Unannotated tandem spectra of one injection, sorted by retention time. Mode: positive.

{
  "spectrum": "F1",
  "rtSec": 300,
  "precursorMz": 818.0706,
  "peakList": {"572.0671": 100,"490.0724": 99,"326.0662": 84,"433.0003": 18,"654.0751": 14,"515.0229": 13,"433.0237": 11,"268.9987": 11,"284.9702": 11,"366.9837": 11,"408.0678": 11,"448.9849": 11,"530.9554": 11,"530.9749": 11,"408.0480": 9,"597.0062": 9,"612.9952": 9,"448.9611": 8,"162.0484": 6,"464.9501": 6,"736.0511": 6,"736.0893": 6}
}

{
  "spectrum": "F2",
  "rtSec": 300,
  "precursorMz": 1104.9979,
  "peakList": {"777.0016": 100,"941.0207": 80,"858.9922": 74,"612.9882": 47,"694.9750": 44,"843.0377": 43,"761.0365": 30,"530.9749": 28,"597.0028": 19,"925.0320": 18,"679.0234": 18,"1022.9969": 16,"1023.0284": 15,"925.0619": 12,"515.0006": 10,"1104.9836": 8,"1007.0367": 8,"777.0722": 8,"284.9726": 7,"432.9973": 7,"448.9581": 7,"1105.0117": 7}
}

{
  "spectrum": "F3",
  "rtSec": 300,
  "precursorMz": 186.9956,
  "peakList": {"104.9968": 100,"106.2113": 2}
}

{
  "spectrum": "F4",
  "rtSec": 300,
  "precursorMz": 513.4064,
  "peakList": {"104.9911": 100,"226.1047": 9,"186.9915": 5,"167.0268": 3,"185.9630": 3,"308.1042": 3,"308.1240": 3,"266.9766": 2,"267.9579": 2,"390.1083": 2}
}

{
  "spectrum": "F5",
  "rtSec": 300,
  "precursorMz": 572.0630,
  "peakList": {"326.0535": 100,"162.0484": 55,"244.0529": 12,"268.9940": 4,"186.9973": 2,"284.9726": 2,"202.9642": 1,"325.0469": 1}
}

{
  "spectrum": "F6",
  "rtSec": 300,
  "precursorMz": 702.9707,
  "peakList": {"292.9532": 100,"374.9680": 53,"456.9672": 38,"269.0033": 36,"538.9606": 15,"432.9973": 11,"128.9541": 11,"538.9932": 8,"186.9896": 7,"350.9913": 5,"515.0229": 5,"104.9911": 4,"351.0229": 4,"514.9910": 4,"284.9679": 3,"620.9498": 3,"433.0354": 3,"218.9422": 1,"292.0351": 1,"292.0543": 1,"292.0711": 1,"300.9366": 1}
}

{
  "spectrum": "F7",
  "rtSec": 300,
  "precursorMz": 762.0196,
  "peakList": {"269.0009": 100,"434.0067": 85,"433.0091": 76,"516.0088": 59,"269.9975": 38,"515.0038": 34,"351.0044": 10,"351.9977": 8,"186.9973": 7,"598.0298": 3,"104.9968": 3,"597.0097": 3,"187.9959": 2,"517.0116": 2,"435.0056": 1,"679.0161": 1}
}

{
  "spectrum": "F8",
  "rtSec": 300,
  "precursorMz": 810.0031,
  "peakList": {"515.0101": 100,"284.9750": 73,"268.9987": 71,"433.0120": 70,"530.9587": 40,"448.9670": 36,"679.0088": 36,"596.9960": 21,"679.0454": 20,"760.9938": 17,"612.9778": 16,"761.0287": 15,"351.0071": 13,"366.9676": 13,"694.9861": 13,"120.9643": 10,"613.0195": 10,"104.9896": 8,"186.9935": 8,"202.9602": 8,"202.9782": 8,"285.9698": 8}
}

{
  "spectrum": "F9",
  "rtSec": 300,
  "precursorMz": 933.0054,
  "peakList": {"515.0070": 100,"530.9684": 67,"432.9973": 61,"448.9760": 40,"842.9888": 36,"679.0015": 34,"284.9845": 30,"596.9960": 30,"694.9861": 29,"776.9977": 28,"760.9938": 27,"269.0033": 27,"678.9758": 25,"612.9952": 23,"858.9634": 21,"924.9935": 21,"695.0158": 20,"448.9938": 20,"761.0520": 20,"925.0320": 18,"612.9604": 16,"843.0745": 15}
}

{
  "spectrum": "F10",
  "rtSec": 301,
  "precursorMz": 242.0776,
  "peakList": {"77.9673": 100}
}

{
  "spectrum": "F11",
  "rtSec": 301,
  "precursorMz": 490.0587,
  "peakList": {"162.0467": 100,"104.9911": 41,"186.9993": 21,"244.0552": 12,"326.0536": 12,"268.9918": 3,"202.9763": 1}
}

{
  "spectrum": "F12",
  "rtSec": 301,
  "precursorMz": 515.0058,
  "peakList": {"269.0010": 100,"186.9954": 96,"104.9911": 22}
}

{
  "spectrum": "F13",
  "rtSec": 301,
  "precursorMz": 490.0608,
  "peakList": {"162.0592": 100,"326.0637": 10,"244.0552": 10,"326.0967": 3,"104.9911": 2,"187.0012": 2,"243.3071": 1}
}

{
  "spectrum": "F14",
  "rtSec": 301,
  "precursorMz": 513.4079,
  "peakList": {"162.0574": 100,"162.0449": 50,"167.0305": 25,"169.9855": 25,"185.9592": 25,"226.1047": 25,"227.0968": 25,"227.1159": 25}
}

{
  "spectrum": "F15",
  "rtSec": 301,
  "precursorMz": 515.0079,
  "peakList": {"268.9987": 100,"186.9973": 91,"104.9911": 20}
}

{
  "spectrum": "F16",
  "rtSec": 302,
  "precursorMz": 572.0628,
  "peakList": {"326.0612": 100,"162.0520": 67,"244.0464": 15,"269.0056": 6,"186.9954": 3,"104.9882": 1,"120.9582": 1,"284.9703": 1,"325.0419": 1,"490.0724": 1}
}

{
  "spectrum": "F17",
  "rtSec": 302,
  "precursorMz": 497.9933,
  "peakList": {"169.9874": 100,"251.9909": 48,"334.0030": 13,"186.9973": 5,"85.0266": 2,"104.9911": 2,"316.9304": 2,"333.9619": 2}
}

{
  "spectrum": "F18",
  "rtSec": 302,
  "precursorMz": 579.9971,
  "peakList": {"333.9901": 100,"251.9865": 88,"169.9892": 46,"186.9877": 5,"268.9941": 5,"269.0149": 4,"292.9532": 4,"415.9803": 4,"416.0090": 4,"480.9632": 4,"104.9868": 2,"251.2219": 2,"268.9803": 2,"284.9585": 2,"332.9431": 2,"332.9585": 2,"332.9944": 2}
}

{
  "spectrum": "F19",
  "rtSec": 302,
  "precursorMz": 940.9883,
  "peakList": {"530.9718": 100,"612.9883": 85,"515.0198": 74,"448.9820": 61,"597.0098": 50,"694.9863": 40,"679.0090": 34,"432.9975": 34,"777.0136": 16,"761.0173": 15,"268.9941": 10,"284.9751": 10,"859.0212": 10,"858.9842": 8,"366.9569": 6,"842.9890": 6,"843.0257": 6,"597.0544": 6,"366.9892": 4,"513.3979": 4,"843.0583": 4,"843.0869": 4}
}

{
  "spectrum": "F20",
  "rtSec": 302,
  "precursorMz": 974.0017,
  "peakList": {"515.0039": 100,"448.9850": 64,"843.0135": 60,"679.0383": 59,"432.9916": 54,"433.0121": 54,"530.9912": 52,"761.0212": 50,"925.0236": 50,"597.0029": 49,"858.9842": 37,"284.9822": 33,"776.9940": 33,"612.9953": 32,"843.0624": 31,"268.9941": 28,"694.9678": 28,"925.0536": 28,"597.0510": 28,"366.9704": 22,"940.9951": 22,"695.0085": 22}
}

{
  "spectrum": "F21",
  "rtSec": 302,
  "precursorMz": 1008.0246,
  "peakList": {"680.0163": 100,"844.0256": 81,"515.0071": 74,"679.0200": 48,"516.0089": 46,"762.0255": 45,"598.0162": 31,"597.0132": 21,"761.0173": 17,"843.0298": 17,"433.0062": 16,"926.0197": 11,"268.9987": 8,"434.0010": 7,"1008.0227": 4,"925.0236": 3,"517.0149": 3,"845.0220": 3,"351.0019": 3,"681.0024": 2,"269.9976": 2,"681.0244": 2}
}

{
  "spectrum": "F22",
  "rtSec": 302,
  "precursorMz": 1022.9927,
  "peakList": {"530.9750": 100,"694.9900": 96,"858.9842": 89,"776.9823": 61,"679.0090": 47,"612.9640": 44,"515.0198": 39,"448.9671": 30,"940.9821": 27,"842.9930": 23,"597.0304": 20,"761.0173": 18,"760.9863": 16,"448.9909": 13,"941.0037": 11,"844.0215": 9,"844.0542": 9,"597.0476": 9,"761.0716": 9,"268.9964": 7,"432.9770": 7,"516.0089": 7}
}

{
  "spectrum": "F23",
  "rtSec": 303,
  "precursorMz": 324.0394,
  "peakList": {"160.0423": 100,"159.5591": 5,"105.0026": 2}
}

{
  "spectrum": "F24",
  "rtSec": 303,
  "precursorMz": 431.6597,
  "peakList": {"185.9496": 100,"185.9611": 100,"160.0281": 50}
}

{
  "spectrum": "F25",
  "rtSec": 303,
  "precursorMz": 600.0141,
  "peakList": {"270.9983": 100,"269.0079": 82,"270.0045": 61,"271.9962": 42,"186.9877": 25,"188.9953": 20,"187.9979": 15,"292.9604": 15,"436.0174": 15,"104.9839": 10,"104.9954": 10,"189.9896": 10,"292.9773": 10,"350.9940": 10,"354.0069": 10,"434.9881": 10,"435.9910": 10,"190.0051": 5,"268.1720": 5,"271.9731": 5,"351.0124": 5,"351.9925": 5}
}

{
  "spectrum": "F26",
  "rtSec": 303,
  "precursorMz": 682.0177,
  "peakList": {"436.0116": 100,"268.9964": 72,"269.9976": 38,"271.0076": 37,"434.9969": 35,"434.0010": 22,"433.0238": 18,"271.9986": 18,"353.0135": 14,"354.0149": 14,"518.0283": 14,"187.0031": 11,"351.0019": 11,"432.9887": 11,"517.9931": 11,"433.9834": 11,"434.0391": 11,"436.0409": 11,"104.9968": 7,"188.0037": 7,"292.9725": 7,"351.9819": 7}
}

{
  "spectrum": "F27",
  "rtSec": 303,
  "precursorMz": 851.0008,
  "peakList": {"515.0071": 100,"269.0056": 82,"433.0033": 66,"530.9783": 43,"597.0064": 32,"448.9731": 31,"284.9656": 24,"679.0053": 19,"694.9752": 16,"186.9973": 15,"843.0461": 15,"679.0273": 15,"366.9623": 12,"613.0023": 12,"761.0289": 12,"776.9940": 12,"350.9887": 12,"351.0177": 12,"842.9971": 12,"104.9896": 9,"202.9663": 9,"366.9811": 9}
}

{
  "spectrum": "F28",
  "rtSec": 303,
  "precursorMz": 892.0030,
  "peakList": {"515.0198": 100,"433.0004": 93,"448.9820": 80,"530.9653": 64,"284.9727": 63,"268.9918": 52,"597.0098": 41,"679.0053": 40,"694.9900": 38,"612.9883": 37,"761.0134": 35,"843.0135": 31,"351.0045": 19,"366.9650": 19,"695.0345": 19,"760.9669": 19,"761.0561": 19,"842.9767": 19,"843.0746": 19,"843.0869": 19,"858.9800": 19,"186.9897": 12}
}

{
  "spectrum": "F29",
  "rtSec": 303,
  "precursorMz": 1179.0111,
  "peakList": {"843.0380": 100,"925.0322": 58,"679.0126": 54,"597.0304": 40,"1007.0281": 40,"761.0251": 36,"515.0103": 36,"761.0522": 34,"694.9974": 30,"679.0383": 30,"1089.0247": 30,"530.9653": 24,"858.9718": 24,"1089.0710": 24,"596.9858": 24,"678.9870": 24,"433.0062": 18,"531.0074": 18,"776.9627": 18,"940.9735": 18,"1022.9432": 18,"1023.0062": 18}
}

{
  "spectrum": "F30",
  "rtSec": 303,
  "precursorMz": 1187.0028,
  "peakList": {"858.9924": 100,"1022.9882": 50,"940.9821": 26,"694.9789": 26,"941.0468": 24,"843.0339": 23,"776.9862": 17,"1007.0504": 17,"695.0159": 17,"843.0706": 15,"761.0289": 12,"925.0193": 12,"530.9783": 9,"678.9907": 9,"761.0444": 9,"924.9553": 9,"1006.9656": 9,"1007.0057": 9,"1104.9933": 9,"695.0308": 9,"843.0910": 9,"859.0748": 9}
}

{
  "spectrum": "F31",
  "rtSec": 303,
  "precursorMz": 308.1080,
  "peakList": {"226.0541": 100,"167.0233": 31,"167.0324": 31,"226.0943": 10,"248.0206": 10}
}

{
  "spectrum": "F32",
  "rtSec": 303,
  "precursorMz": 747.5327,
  "peakList": {"268.9942": 100,"324.0421": 97,"488.0496": 89,"433.0181": 74,"515.0264": 63,"570.0627": 46,"186.9955": 30,"596.9963": 30,"514.9786": 30,"160.0299": 23,"597.0203": 23,"679.0165": 23,"433.0356": 22,"242.0398": 15,"350.9968": 15,"351.0125": 15,"406.0410": 15,"488.0775": 15,"571.0126": 15,"652.0466": 15,"734.0172": 15,"734.0515": 15}
}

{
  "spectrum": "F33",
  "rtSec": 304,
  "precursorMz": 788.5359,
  "peakList": {"268.9988": 100,"514.9977": 66,"433.0064": 48,"324.0421": 28,"597.0101": 20,"186.9955": 20,"679.0495": 13,"570.0593": 13,"570.0325": 12,"488.0465": 12,"350.9915": 12,"678.9872": 11,"516.0155": 9,"761.0021": 9,"596.9723": 9,"761.0370": 9,"104.9911": 7,"270.0023": 7,"434.0070": 7,"652.0466": 7,"160.0299": 4,"406.0268": 4}
}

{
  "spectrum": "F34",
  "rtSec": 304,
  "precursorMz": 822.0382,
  "peakList": {"494.0407": 100,"494.0626": 48,"576.0538": 39,"268.9988": 29,"412.0205": 29,"514.9882": 29,"658.0383": 29,"658.0563": 29,"432.9830": 20,"433.0269": 20,"434.0012": 20,"515.0296": 20,"576.0201": 20,"576.0302": 20,"597.0135": 20,"658.0167": 20,"740.0677": 20,"104.9897": 10,"269.9931": 10,"284.9752": 10,"330.0164": 10,"350.9994": 10}
}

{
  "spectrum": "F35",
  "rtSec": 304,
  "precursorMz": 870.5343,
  "peakList": {"514.9913": 100,"433.0093": 81,"268.9873": 58,"597.0169": 50,"570.0292": 43,"679.0312": 37,"843.0342": 25,"842.9893": 24,"761.0292": 23,"488.0403": 20,"570.0728": 18,"350.9994": 17,"186.9936": 12,"324.0295": 12,"324.0522": 12,"350.9810": 12,"516.0059": 12,"598.0096": 12,"652.0609": 12,"844.0382": 12,"760.9866": 12,"434.0158": 9}
}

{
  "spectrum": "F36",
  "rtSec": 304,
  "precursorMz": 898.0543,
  "peakList": {"570.0459": 100,"488.0434": 34,"515.0041": 30,"433.0035": 25,"652.0681": 20,"268.9919": 20,"324.0421": 19,"734.0400": 14,"406.0467": 12,"734.0172": 12,"678.9836": 11,"597.0101": 11,"843.0220": 10,"761.0486": 7,"761.0253": 6,"843.0627": 6,"186.9936": 5,"680.0056": 5,"350.9941": 4,"434.0187": 4,"844.0219": 4,"515.9963": 4}
}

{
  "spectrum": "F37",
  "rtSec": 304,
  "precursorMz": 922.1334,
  "peakList": {"594.0027": 100,"676.0026": 100,"757.9737": 100,"269.0081": 67,"512.0140": 67,"515.0073": 67,"570.0493": 67,"672.9954": 67,"675.9734": 67,"758.0240": 67,"919.0332": 67,"348.0045": 33,"351.0020": 33,"432.9801": 33,"433.0035": 33,"511.9886": 33,"594.0369": 33,"596.9963": 33,"672.9553": 33,"676.0428": 33,"679.0056": 33,"758.0433": 33}
}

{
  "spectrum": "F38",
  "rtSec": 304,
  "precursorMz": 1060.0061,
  "peakList": {"433.0122": 100,"515.0009": 82,"678.9982": 69,"597.0169": 49,"761.0176": 49,"843.0505": 49,"948.9567": 49,"948.9740": 49,"268.9965": 40,"679.0385": 39,"1030.9728": 39,"269.0173": 30,"597.0306": 30,"925.0368": 30,"1030.9368": 30,"515.0583": 29,"351.0125": 20,"678.9726": 20,"761.0912": 20,"843.0831": 20,"866.9350": 20,"866.9888": 20}
}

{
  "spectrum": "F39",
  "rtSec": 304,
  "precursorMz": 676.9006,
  "peakList": {"348.9804": 100,"104.9998": 50,"186.9878": 50,"268.9804": 50,"349.0355": 50,"430.9969": 50,"432.9889": 50}
}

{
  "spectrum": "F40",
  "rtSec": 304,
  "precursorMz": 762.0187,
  "peakList": {"268.9965": 100,"433.0064": 83,"434.0070": 82,"516.0123": 55,"515.0009": 36,"270.0046": 32,"350.9994": 13,"186.9974": 11,"351.9979": 7,"104.9911": 3,"598.0096": 3,"517.0311": 3,"435.0029": 2,"187.9960": 2,"597.0272": 2,"679.0092": 2,"271.0031": 1}
}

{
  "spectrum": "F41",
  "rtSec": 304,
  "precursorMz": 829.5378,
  "peakList": {"269.0011": 100,"515.0073": 79,"433.0152": 73,"324.0472": 54,"570.0359": 54,"488.0496": 32,"652.0322": 31,"734.0705": 25,"597.0203": 22,"350.9968": 19,"679.0019": 19,"186.9955": 15,"516.0027": 15,"596.9791": 15,"160.0317": 11,"406.0381": 11,"433.9953": 11,"652.1004": 11,"761.0176": 11,"816.0518": 11,"269.9954": 8,"270.0185": 8}
}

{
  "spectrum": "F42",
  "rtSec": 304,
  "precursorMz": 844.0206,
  "peakList": {"516.0091": 100,"515.0137": 63,"434.0129": 38,"433.0005": 37,"268.9965": 22,"598.0096": 13,"597.0032": 6,"350.9968": 6,"680.0056": 4,"270.0023": 4,"352.0058": 3,"186.9955": 3,"678.9982": 2,"517.0055": 2,"761.9987": 1}
}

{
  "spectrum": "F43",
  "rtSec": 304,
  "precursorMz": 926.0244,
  "peakList": {"516.0155": 100,"515.0073": 99,"598.0062": 54,"433.0035": 48,"597.0066": 42,"680.0312": 39,"434.0012": 27,"268.9965": 22,"679.0239": 20,"762.0026": 16,"760.9943": 8,"844.0341": 8,"270.0046": 4,"843.0301": 4,"351.0020": 4,"517.0151": 2,"680.9843": 2,"352.0137": 2,"845.0182": 2,"186.9955": 2,"681.0210": 2,"599.0203": 2}
}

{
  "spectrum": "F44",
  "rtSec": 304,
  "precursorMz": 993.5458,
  "peakList": {"515.0009": 100,"570.0493": 79,"734.0477": 67,"679.0092": 58,"843.0015": 50,"898.0460": 43,"433.0093": 34,"597.0238": 31,"816.0638": 29,"761.0215": 28,"734.0743": 25,"980.0413": 24,"925.0368": 22,"268.9965": 21,"488.0558": 21,"652.0502": 21,"678.9872": 21,"324.0295": 17,"515.9899": 17,"598.0096": 17,"652.0251": 17,"980.0984": 17}
}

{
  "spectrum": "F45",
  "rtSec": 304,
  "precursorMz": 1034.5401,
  "peakList": {"514.9977": 100,"679.0165": 87,"843.0220": 73,"1007.0195": 71,"432.9947": 63,"761.0331": 58,"597.0066": 56,"925.0154": 54,"1007.0686": 45,"269.0034": 45,"734.0705": 28,"570.0425": 25,"816.0357": 23,"898.0966": 23,"516.0059": 20,"844.0341": 18,"816.0759": 15,"1008.0588": 15,"734.0210": 14,"980.0324": 13,"350.9968": 13,"844.0668": 13}
}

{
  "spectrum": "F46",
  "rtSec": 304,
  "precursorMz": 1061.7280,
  "peakList": {"734.0591": 100,"570.0493": 74,"898.0713": 71,"515.0041": 57,"816.0518": 44,"679.0092": 41,"843.0179": 38,"760.9982": 36,"433.0181": 35,"652.0466": 28,"597.0135": 25,"1007.0507": 23,"268.9919": 22,"925.0325": 20,"925.0753": 13,"980.1028": 12,"842.9648": 12,"488.0403": 9,"350.9968": 7,"488.0744": 7,"844.0504": 7,"515.9995": 5}
}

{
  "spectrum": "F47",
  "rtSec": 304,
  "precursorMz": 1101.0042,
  "peakList": {"679.0092": 100,"843.0424": 97,"433.0152": 93,"1031.0089": 90,"268.9988": 81,"514.9913": 81,"597.0101": 81,"679.0349": 81,"761.0060": 81,"843.0015": 81,"596.9791": 65,"761.0563": 65,"925.0283": 65,"949.0043": 65,"843.0627": 49,"867.0012": 49,"924.9727": 49,"925.0582": 49,"1007.0374": 49,"1030.9368": 48,"432.9830": 32,"570.0660": 32}
}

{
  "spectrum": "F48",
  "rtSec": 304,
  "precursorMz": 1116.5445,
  "peakList": {"514.9977": 100,"1007.0374": 80,"843.0220": 65,"1007.0017": 55,"432.9976": 53,"678.9982": 50,"760.9982": 49,"925.0496": 45,"597.0032": 44,"843.0668": 42,"679.0532": 36,"1089.0297": 35,"898.0839": 32,"1062.0658": 27,"268.9942": 27,"980.0457": 25,"1062.0338": 24,"844.0178": 22,"898.0250": 21,"925.0881": 21,"816.0558": 20,"1008.0365": 17}
}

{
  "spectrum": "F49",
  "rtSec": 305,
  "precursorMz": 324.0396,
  "peakList": {"160.0370": 100,"159.5609": 1}
}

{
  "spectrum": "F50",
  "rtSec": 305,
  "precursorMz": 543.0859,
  "peakList": {"160.0370": 100,"379.0690": 51,"268.9964": 40,"297.0757": 35,"104.9925": 30,"324.0319": 28,"324.0471": 27,"186.9935": 26,"325.0445": 17,"161.0376": 13,"186.9839": 13,"270.0045": 13,"350.9966": 13,"187.9921": 8,"242.0375": 8,"325.0242": 8,"350.9809": 8,"432.9858": 8,"162.0377": 4,"326.0409": 4,"326.0562": 4,"379.0389": 4}
}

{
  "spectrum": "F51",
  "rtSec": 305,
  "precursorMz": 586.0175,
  "peakList": {"340.0161": 100,"176.0163": 73,"268.9918": 51,"324.0446": 51,"340.0680": 51,"340.0861": 38,"104.9882": 26,"160.0298": 26,"176.0648": 26,"186.9916": 26,"258.0091": 26,"340.0524": 25,"160.0423": 13,"242.0266": 13,"242.0485": 13,"258.0204": 13,"284.9632": 13,"284.9774": 13,"350.9940": 13,"515.0167": 13,"574.9311": 13}
}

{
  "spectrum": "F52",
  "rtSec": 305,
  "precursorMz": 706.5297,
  "peakList": {"268.9918": 100,"324.0370": 68,"433.0033": 54,"515.0103": 41,"186.9858": 29,"488.0557": 27,"570.0524": 26,"160.0316": 24,"351.0045": 16,"597.0167": 12,"379.0854": 9,"104.9954": 8,"406.0380": 8,"434.0098": 8,"652.0643": 6,"270.0115": 5,"406.0579": 5,"515.9898": 5,"678.9907": 5,"570.0961": 5,"325.0445": 3,"379.0636": 3}
}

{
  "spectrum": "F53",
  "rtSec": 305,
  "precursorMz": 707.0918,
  "peakList": {"379.0772": 100,"268.9918": 78,"324.0395": 54,"433.0092": 50,"515.0071": 30,"543.0987": 24,"160.0316": 21,"186.9954": 21,"325.0445": 19,"488.0463": 18,"570.0391": 17,"269.9999": 17,"571.0527": 13,"434.0069": 13,"104.9954": 11,"297.0684": 11,"297.0854": 11,"351.0019": 11,"433.9835": 11,"489.0620": 11,"515.9962": 11,"570.0558": 11}
}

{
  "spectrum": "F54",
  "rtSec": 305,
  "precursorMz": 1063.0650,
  "peakList": {"899.0567": 100,"735.0567": 96,"817.0554": 66,"817.0835": 46,"981.0970": 43,"734.0436": 36,"570.0457": 36,"571.0594": 35,"653.0407": 22,"515.0039": 20,"816.0796": 20,"898.0795": 19,"898.0247": 16,"652.0464": 14,"816.0395": 14,"981.0442": 14,"433.0004": 11,"597.0030": 11,"679.0126": 11,"843.0054": 11,"844.0420": 11,"925.0621": 11}
}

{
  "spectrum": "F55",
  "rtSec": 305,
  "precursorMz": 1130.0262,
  "peakList": {"843.0095": 100,"515.0039": 76,"1007.0281": 72,"925.0194": 71,"761.0135": 63,"679.0163": 54,"1089.0432": 39,"596.9962": 36,"433.0179": 27,"268.9964": 15,"1008.0228": 10,"844.0134": 7,"1008.0718": 5,"925.9984": 5,"926.0240": 4,"516.0153": 4,"680.0090": 4,"761.9868": 4,"1089.9988": 4,"350.9887": 3,"515.9898": 3,"516.0377": 3}
}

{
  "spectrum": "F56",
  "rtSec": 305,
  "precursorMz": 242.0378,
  "peakList": {"160.0423": 100,"77.9698": 2}
}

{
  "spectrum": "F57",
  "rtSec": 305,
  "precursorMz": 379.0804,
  "peakList": {"160.0352": 100,"104.9911": 4,"297.0805": 4,"162.0431": 2,"297.0902": 2}
}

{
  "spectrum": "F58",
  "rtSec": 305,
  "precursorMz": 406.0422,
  "peakList": {"160.0370": 100,"242.0310": 2,"242.0485": 1}
}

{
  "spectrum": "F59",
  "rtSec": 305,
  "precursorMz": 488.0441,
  "peakList": {"160.0352": 100,"324.0471": 6,"242.0310": 6}
}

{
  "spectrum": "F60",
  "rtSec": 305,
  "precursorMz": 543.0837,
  "peakList": {"160.0298": 100,"297.0854": 49,"269.0056": 46,"379.0800": 41,"324.0395": 39,"186.9954": 34,"104.9940": 24,"161.0358": 17,"270.0045": 14,"325.0445": 14,"325.0293": 10,"432.9916": 10,"242.0222": 7,"242.0528": 7,"271.0053": 7,"326.0511": 7,"350.9940": 7,"351.0098": 7,"106.0043": 3,"161.0483": 3,"162.0574": 3,"187.9883": 3}
}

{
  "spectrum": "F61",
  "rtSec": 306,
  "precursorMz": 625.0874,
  "peakList": {"379.0772": 100,"324.0522": 46,"160.0352": 32,"269.0080": 31,"297.0854": 24,"433.0063": 15,"104.9940": 12,"186.9935": 11,"325.0420": 9,"270.0092": 8,"488.0401": 7,"432.9887": 7,"242.0375": 6,"434.0069": 6,"516.0153": 6,"187.9979": 4,"350.9835": 4,"351.0125": 4,"489.0434": 4,"161.0376": 3,"161.0483": 3,"243.0398": 3}
}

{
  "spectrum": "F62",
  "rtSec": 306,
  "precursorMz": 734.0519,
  "peakList": {"324.0420": 100,"488.0494": 40,"570.0457": 18,"406.0437": 9,"268.9941": 9,"160.0352": 7,"432.9975": 4,"515.0167": 3,"186.9935": 3}
}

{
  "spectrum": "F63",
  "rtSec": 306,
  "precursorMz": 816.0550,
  "peakList": {"570.0558": 100,"488.0494": 88,"324.0446": 88,"432.9946": 12,"268.9987": 12,"406.0493": 11,"515.0103": 10,"652.0643": 6,"652.0930": 5,"160.0370": 5,"597.0305": 4,"186.9916": 2,"596.9893": 2,"104.9925": 2,"242.0397": 2,"596.9686": 2,"679.0126": 2,"734.0512": 2,"350.9993": 2,"516.0281": 2,"625.0853": 2,"761.0057": 2}
}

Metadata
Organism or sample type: Homo sapiens
Instrument: ABI Sciex 6600 TripleTOF
Material: Cultured cells
Strain: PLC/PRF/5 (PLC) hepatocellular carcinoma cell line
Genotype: circLARP2 knockout
Sample: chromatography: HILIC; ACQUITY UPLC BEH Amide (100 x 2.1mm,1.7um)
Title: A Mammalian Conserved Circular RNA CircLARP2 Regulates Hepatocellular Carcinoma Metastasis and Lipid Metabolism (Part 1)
